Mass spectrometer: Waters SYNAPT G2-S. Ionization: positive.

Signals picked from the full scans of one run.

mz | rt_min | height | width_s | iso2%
337.235 | 8.00 | 2.5e3 | 16 | -
337.105 | 8.08 | 2.8e3 | 16 | -
359.240 | 8.14 | 3.2e4 | 12 | -
375.214 | 8.14 | 3.8e3 | 20 | -
332.331 | 8.22 | 4.7e3 | 20 | -
100.957 | 8.41 | 2.5e3 | 116 | -
139.988 | 8.47 | 4.5e3 | 121 | -
365.136 | 8.60 | 5.0e4 | 17 | -
335.125 | 8.68 | 1.7e5 | 12 | -
351.099 | 8.68 | 7.2e4 | 12 | -
610.021 | 8.68 | 3.7e4 | 12 | -
615.346 | 8.68 | 2.0e4 | 20 | -
579.353 | 8.68 | 1.7e4 | 12 | -
623.378 | 8.68 | 1.6e4 | 12 | -
645.031 | 8.68 | 8.4e3 | 15 | -
640.375 | 8.68 | 3.6e3 | 24 | -
313.235 | 8.68 | 3.6e3 | 29 | -
771.459 | 8.74 | 5.8e4 | 20 | -
749.446 | 8.74 | 5.7e4 | 17 | -
727.934 | 8.74 | 2.5e4 | 12 | -
735.419 | 8.74 | 2.2e4 | 12 | -
725.455 | 8.74 | 1.5e4 | 12 | -
565.995 | 8.74 | 1.4e4 | 12 | -
492.618 | 8.74 | 1.3e4 | 12 | -
816.489 | 8.74 | 8.5e3 | 20 | -
571.319 | 8.74 | 8.0e3 | 12 | -
500.299 | 8.74 | 3.7e3 | 12 | -
544.325 | 8.74 | 3.3e3 | 17 | -
661.393 | 8.80 | 8.4e4 | 15 | -
683.406 | 8.80 | 6.7e4 | 15 | -
639.380 | 8.80 | 6.5e4 | 20 | -
705.419 | 8.80 | 4.0e4 | 12 | -
691.393 | 8.80 | 3.7e4 | 15 | -
507.297 | 8.80 | 3.7e4 | 24 | -
669.882 | 8.80 | 3.3e4 | 24 | -
647.367 | 8.80 | 3.1e4 | 24 | -
617.367 | 8.80 | 2.6e4 | 15 | -
713.406 | 8.80 | 2.1e4 | 12 | -
702.941 | 8.80 | 2.0e4 | 15 | -
478.278 | 8.80 | 5.9e3 | 24 | -
711.431 | 8.80 | 4.1e3 | 20 | -
529.315 | 8.88 | 3.0e4 | 17 | -
485.289 | 8.88 | 2.6e4 | 17 | -
559.315 | 8.88 | 1.0e4 | 20 | -
573.341 | 8.88 | 1.0e4 | 17 | -
555.991 | 8.88 | 2.4e3 | 20 | -
596.357 | 8.88 | 2.3e3 | 20 | -
727.459 | 8.94 | 2.1e4 | 20 | -
722.503 | 8.94 | 5.4e3 | 12 | -
756.453 | 8.94 | 3.5e3 | 29 | -
683.432 | 9.02 | 1.7e4 | 17 | -
634.451 | 9.02 | 1.4e4 | 17 | -
640.410 | 9.02 | 1.2e4 | 17 | -
678.478 | 9.02 | 5.7e3 | 17 | -
463.302 | 9.02 | 4.6e3 | 13 | -
327.251 | 9.02 | 3.6e3 | 20 | -
283.224 | 9.02 | 3.1e3 | 12 | -
331.225 | 9.08 | 5.4e3 | 17 | -
311.126 | 9.08 | 4.5e3 | 12 | -
375.250 | 9.08 | 4.1e3 | 13 | -
419.277 | 9.08 | 3.7e3 | 17 | -
309.203 | 9.16 | 3.0e3 | 12 | -
297.240 | 9.22 | 1.9e4 | 17 | -
341.266 | 9.22 | 8.1e3 | 25 | -
575.412 | 9.36 | 2.2e3 | 20 | -
443.334 | 9.41 | 5.1e3 | 23 | -
399.308 | 9.41 | 4.8e3 | 32 | -
487.359 | 9.41 | 3.4e3 | 23 | -
311.256 | 9.49 | 4.5e4 | 20 | -
355.282 | 9.49 | 1.7e4 | 20 | -
327.230 | 9.49 | 3.9e3 | 21 | -
531.385 | 9.49 | 2.5e3 | 28 | -
373.232 | 9.49 | 2.5e3 | 25 | -
371.256 | 9.49 | 2.3e3 | 20 | -
256.264 | 9.55 | 1.2e4 | 16 | -
282.280 | 9.63 | 6.4e3 | 23 | -
337.235 | 9.63 | 2.8e3 | 15 | -
184.889 | 9.63 | 2.8e3 | 68 | -
173.079 | 9.69 | 6.2e3 | 248 | -
144.102 | 9.69 | 4.2e3 | 92 | -
273.167 | 9.69 | 2.3e3 | 248 | -
325.272 | 9.75 | 9.7e3 | 12 | -
282.222 | 9.75 | 2.3e3 | 23 | -
369.297 | 9.83 | 3.5e3 | 16 | -
170.097 | 9.88 | 6.0e3 | 243 | -
550.628 | 10.02 | 8.7e3 | 13 | -
229.141 | 10.43 | 4.0e3 | 251 | -
413.266 | 10.62 | 8.8e3 | 16 | -
429.240 | 10.62 | 7.4e3 | 16 | -
393.298 | 10.62 | 4.7e3 | 12 | -
485.381 | 10.62 | 2.5e3 | 24 | -
457.271 | 11.09 | 2.6e3 | 24 | -
441.297 | 11.09 | 2.4e3 | 28 | -
610.183 | 12.21 | 7.4e3 | 16 | 50
124.087 | 12.48 | 1.5e4 | 248 | -
217.105 | 12.48 | 5.2e3 | 251 | -
684.202 | 12.48 | 3.4e3 | 16 | 47
215.126 | 12.48 | 3.0e3 | 240 | -
125.083 | 12.48 | 2.3e3 | 236 | -
685.435 | 12.81 | 3.4e3 | 13 | -
